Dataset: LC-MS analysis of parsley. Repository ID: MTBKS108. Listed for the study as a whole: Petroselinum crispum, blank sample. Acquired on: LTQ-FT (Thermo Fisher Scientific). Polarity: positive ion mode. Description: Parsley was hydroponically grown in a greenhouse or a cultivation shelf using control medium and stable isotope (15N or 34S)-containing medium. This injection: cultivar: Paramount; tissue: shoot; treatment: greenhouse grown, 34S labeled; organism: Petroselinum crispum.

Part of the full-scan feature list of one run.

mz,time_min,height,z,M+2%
889.6990,63.05,2.4e4,-,-
1111.8715,63.09,8.6e4,-,-
1148.1403,63.09,6.3e4,-,-
919.3133,63.09,5.8e4,-,-
1113.6227,63.09,3.4e4,-,-
183.0863,63.09,3.1e4,-,-
918.7133,63.13,2.2e4,-,-
919.5136,63.25,4.4e4,-,-
1149.8924,63.25,2.4e4,-,-
1111.6206,63.30,3.7e4,-,-
1036.5074,63.38,6.9e4,1,20
1034.5122,63.42,3.9e4,1,-
271.0601,63.46,3.0e4,1,-
183.0862,63.46,3.0e4,-,-
316.2846,63.71,3.4e4,1,-
996.5340,63.83,8.4e4,2,-
995.5352,63.87,3.4e4,2,-
995.7850,63.92,5.6e4,2,-
1328.3767,63.96,9.8e4,1,-
1328.0440,64.00,9.5e4,1,12
1328.7103,64.00,7.9e4,1,-
183.0859,64.08,3.2e4,-,-
914.4483,64.20,2.4e4,1,18
1006.4951,64.32,7.5e4,1,15
1004.4999,64.32,3.6e4,1,-
705.1816,64.32,3.3e4,1,7
183.0863,64.39,2.8e4,1,-
1118.5482,64.43,2.2e4,1,22
887.4369,65.23,2.6e4,1,14
649.3427,65.55,1.0e5,1,6
631.3324,65.55,3.2e4,1,-
469.2795,65.55,2.4e4,1,-
1004.4791,65.62,2.6e4,1,18
1029.5120,65.91,2.8e4,1,17
183.0861,65.95,2.8e4,-,-
929.4465,66.11,3.4e4,1,15
318.3000,66.54,1.0e5,1,-
1018.4954,66.54,3.9e4,1,17
930.4786,67.17,2.7e4,1,15
769.4000,67.20,3.2e4,-,-
957.4426,67.24,3.2e4,1,15
822.4480,67.29,4.2e4,1,-
1017.8359,67.44,9.1e4,-,-
1018.0866,67.49,6.4e4,-,-
1017.5849,67.57,1.1e5,-,-
1017.0841,67.61,4.7e4,-,-
1355.7755,67.65,3.8e4,3,-
1017.3343,67.69,9.4e4,1,-
1357.4470,67.69,3.0e4,-,-
990.5005,67.74,3.8e4,1,20
843.4475,67.86,4.3e4,1,11
1357.1132,67.90,4.6e4,-,-
341.1809,67.98,2.5e4,1,-
1209.9012,68.06,8.4e4,2,-
666.3911,68.13,5.4e4,1,8
622.3647,68.17,9.4e4,1,6
578.3387,68.17,8.4e4,1,6
534.3124,68.22,1.0e5,1,7
968.5207,68.22,2.9e4,-,-
1210.6515,68.26,1.1e5,-,-
968.7206,68.26,2.1e4,-,-
968.3203,68.30,2.6e4,-,-
1064.5366,68.38,2.3e4,1,23
402.2336,68.46,8.3e4,-,-
1209.6514,68.51,3.9e4,-,-
1017.5861,68.88,2.8e4,-,-
1338.3779,68.93,4.5e4,-,-
583.2552,68.93,3.4e4,1,-
1336.0445,68.97,7.2e4,3,-
1002.0350,68.97,2.7e4,-,-
1002.5349,69.05,6.4e4,2,-
183.0863,69.05,3.6e4,-,-
1343.3871,69.05,2.6e4,-,-
1338.0438,69.10,8.3e4,1,-
1002.2855,69.10,4.5e4,2,-
1343.0523,69.10,2.9e4,-,-
1342.0517,69.14,2.6e4,3,-
956.4951,69.40,4.5e4,1,17
954.5004,69.40,2.4e4,1,-
1064.5363,69.44,2.2e4,1,25
632.3638,69.95,4.9e4,1,-
597.3268,70.06,3.1e4,1,-
579.3161,70.06,2.8e4,-,-
183.0858,70.14,2.7e4,-,-
228.1957,70.21,4.1e4,-,-
550.2580,70.38,7.2e4,1,3
183.0863,70.46,3.2e4,-,-
228.1958,70.55,1.1e5,1,-
1091.8148,70.55,7.0e4,-,-
1125.3264,70.59,2.6e4,2,-
956.4946,70.62,4.6e4,1,18
1455.4166,70.62,2.6e4,3,-
954.4995,70.66,2.2e4,1,-
650.3266,70.74,4.8e4,1,-
648.3306,70.78,2.2e4,1,-
228.1957,70.93,2.6e4,-,-
583.2545,71.41,5.9e4,1,-
183.0859,71.63,2.6e4,-,-
699.3559,72.02,2.2e4,1,-
694.3792,72.06,2.7e4,1,-
659.3634,72.10,9.6e4,1,8
353.2684,72.10,6.1e4,1,-
497.3106,72.10,6.0e4,1,-
515.3211,72.10,3.3e4,1,-
581.6173,72.10,2.1e4,-,-
425.1359,72.90,4.8e4,1,8
183.0862,72.90,2.8e4,-,-
418.2223,72.90,2.3e4,1,-
432.2380,72.94,3.0e4,1,-
209.0808,72.97,3.6e4,1,-
209.0808,73.08,2.7e4,1,-
249.2060,73.12,4.2e4,1,-
266.2325,73.15,6.1e4,1,-
990.5996,73.32,5.7e4,1,18
525.2459,73.32,4.3e4,-,-
995.5552,73.36,2.8e4,1,19
677.3739,73.43,6.1e4,1,8
650.0199,73.43,3.4e4,-,-
183.0862,73.43,2.5e4,-,-
507.1708,73.43,2.4e4,-,-
690.6441,73.43,2.4e4,-,-
515.3212,73.43,2.2e4,1,-
509.2718,73.46,4.2e4,-,-
526.2349,73.46,4.0e4,-,-
581.5894,73.49,4.6e4,-,-
526.2010,73.49,4.1e4,-,-
552.5118,73.49,2.5e4,-,-
581.5792,73.53,4.9e4,-,-
253.0795,73.53,4.8e4,-,-
526.1901,73.53,4.7e4,-,-
613.8869,73.53,3.7e4,-,-
255.0905,73.53,3.4e4,1,-
929.4532,73.53,2.5e4,1,-
183.0862,73.56,3.0e4,-,-
480.4528,73.56,2.8e4,-,-
736.6809,73.56,2.6e4,-,-
690.6386,73.56,2.5e4,-,-
650.0289,73.59,4.5e4,-,-
581.6034,73.59,4.2e4,-,-
526.2140,73.59,3.8e4,-,-
613.9164,73.59,3.5e4,-,-
690.6536,73.59,3.2e4,-,-
736.6966,73.59,3.0e4,-,-
526.2210,73.59,3.0e4,-,-
581.6115,73.59,3.0e4,-,-
613.9067,73.59,2.8e4,-,-
480.4588,73.59,2.4e4,-,-
850.0264,73.59,2.4e4,-,-
776.2156,73.59,2.3e4,2,-
552.5198,73.59,2.2e4,-,-
812.4844,73.63,6.0e4,1,13
581.6187,73.63,5.9e4,-,-
613.9275,73.63,4.7e4,-,-
480.4709,73.63,4.0e4,-,-
736.7096,73.63,4.0e4,-,-
1381.2835,73.63,3.9e4,-,-
690.6661,73.63,3.8e4,-,-
552.5356,73.63,3.7e4,-,-
266.2325,73.63,2.5e4,-,-
409.2899,73.63,2.1e4,-,-
613.9493,73.68,3.3e4,-,-
736.7368,73.68,3.2e4,-,-
581.6349,73.71,4.6e4,-,-
526.2423,73.71,4.3e4,-,-
613.9392,73.71,3.3e4,-,-
480.4836,73.71,3.0e4,-,-
476.2769,73.74,6.1e4,1,-
526.2305,73.74,2.9e4,-,-
259.1804,73.78,3.2e4,-,-
511.2587,73.78,2.9e4,1,-
689.3955,74.16,2.2e4,1,-
277.1797,74.24,2.9e4,1,-
517.3537,74.41,3.1e4,1,-
645.3694,74.44,4.3e4,1,5
504.3166,74.44,3.3e4,1,-
601.3437,74.77,6.4e4,1,7
183.0863,74.91,3.1e4,1,-
557.3172,75.09,7.3e4,1,7
613.2837,75.09,2.7e4,1,9
615.4044,75.35,4.2e4,1,10
518.3241,75.38,1.1e5,1,-
513.2909,75.42,8.4e4,1,7
569.2574,75.45,4.2e4,1,9
531.3017,75.45,2.2e4,-,-
526.2205,75.55,2.4e4,-,-
334.1285,75.62,2.9e4,-,-
581.6081,75.62,2.9e4,-,-
549.3244,75.62,2.4e4,-,-
613.9185,75.62,2.1e4,-,-
287.0823,75.65,3.9e4,-,-
526.2077,75.65,3.0e4,-,-
581.5798,75.65,2.5e4,-,-
650.0116,75.69,3.3e4,-,-
690.6354,75.69,2.7e4,-,-
650.0312,75.69,2.7e4,-,-
736.6766,75.69,2.5e4,-,-
480.4460,75.72,2.7e4,-,-
878.2330,75.72,2.2e4,-,-
287.0833,75.76,7.7e4,-,-
590.2020,75.79,9.3e4,-,-
